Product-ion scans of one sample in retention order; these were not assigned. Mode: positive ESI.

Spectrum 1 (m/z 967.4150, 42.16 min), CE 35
mz: 787.223
I: 100

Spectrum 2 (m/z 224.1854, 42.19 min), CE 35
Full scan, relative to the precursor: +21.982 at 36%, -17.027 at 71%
mz: 177.912 182.948 193.061 206.084 207.040 208.087
I: 3 69 3 4 100 6

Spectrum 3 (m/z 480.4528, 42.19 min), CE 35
mz: 244.994 290.340 297.297 366.985 416.451 429.015 438.817 445.133 459.666 462.031 463.290 464.280
I: 22 31 13 29 11 21 44 67 13 100 50 13

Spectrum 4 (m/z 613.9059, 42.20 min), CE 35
mz: 356.409 374.393 408.693 412.946 477.158 508.997 550.505 579.198 582.471 591.313 595.774
I: 45 16 14 19 21 66 59 71 100 31 35

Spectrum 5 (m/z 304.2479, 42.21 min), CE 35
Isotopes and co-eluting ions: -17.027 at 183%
mz: 102.850 141.009 183.072 184.933 195.104 200.808 223.016 224.999 241.021 247.952 258.202 258.965 262.839 268.177 268.923 280.887 286.116 287.063
I: 4 5 51 7 3 5 5 5 78 6 20 41 55 9 12 12 56 100

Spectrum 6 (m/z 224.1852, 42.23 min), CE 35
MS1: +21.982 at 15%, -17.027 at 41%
mz: 164.869 178.029 179.843 182.920 200.800 207.073 208.078
I: 2 2 3 70 4 100 8

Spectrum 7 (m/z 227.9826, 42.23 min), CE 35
mz: 168.998 186.904 193.211 209.189 210.133
I: 3 100 2 9 5

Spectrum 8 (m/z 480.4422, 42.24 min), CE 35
mz: 145.176 173.057 182.914 209.089 316.909 417.116 420.382 433.839 435.258 439.101 445.193 457.014 462.232 463.308 468.895 472.769
I: 13 10 8 10 14 15 48 17 18 48 16 17 47 100 40 29

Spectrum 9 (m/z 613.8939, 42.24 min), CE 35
mz: 282.136 305.050 355.147 355.793 357.179 439.128 466.346 529.366 544.357 558.244 573.149 587.742 596.053 597.148
I: 32 33 39 20 22 43 22 49 41 32 20 20 100 79

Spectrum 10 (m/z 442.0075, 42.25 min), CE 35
mz: 202.067 287.259 297.092 301.218 323.961 329.006 353.423 360.829 368.099 378.109 385.872 395.471 396.423 397.070 401.013 405.726 423.028 424.219
I: 25 19 15 36 20 45 100 93 87 65 37 15 56 25 40 20 31 86

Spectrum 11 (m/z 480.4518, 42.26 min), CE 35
mz: 137.130 289.049 319.277 362.106 365.736 379.935 407.002 421.971 434.867 438.741 444.904 453.110 462.778 463.485 471.691
I: 8 11 13 40 10 15 17 24 7 25 33 9 100 21 20

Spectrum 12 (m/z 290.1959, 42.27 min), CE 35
mz: 122.059 157.918 169.118 171.205 173.199 178.172 185.191 200.992 217.973 227.139 236.863 240.874 244.184 245.298 248.896 254.984 272.161 273.044
I: 3 3 16 5 3 5 17 4 5 45 8 3 15 18 8 7 47 100

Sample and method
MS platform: LTQ-FT (Thermo Fisher Scientific)
Sample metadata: blank injection
Dataset: LC-MS analysis of parsley
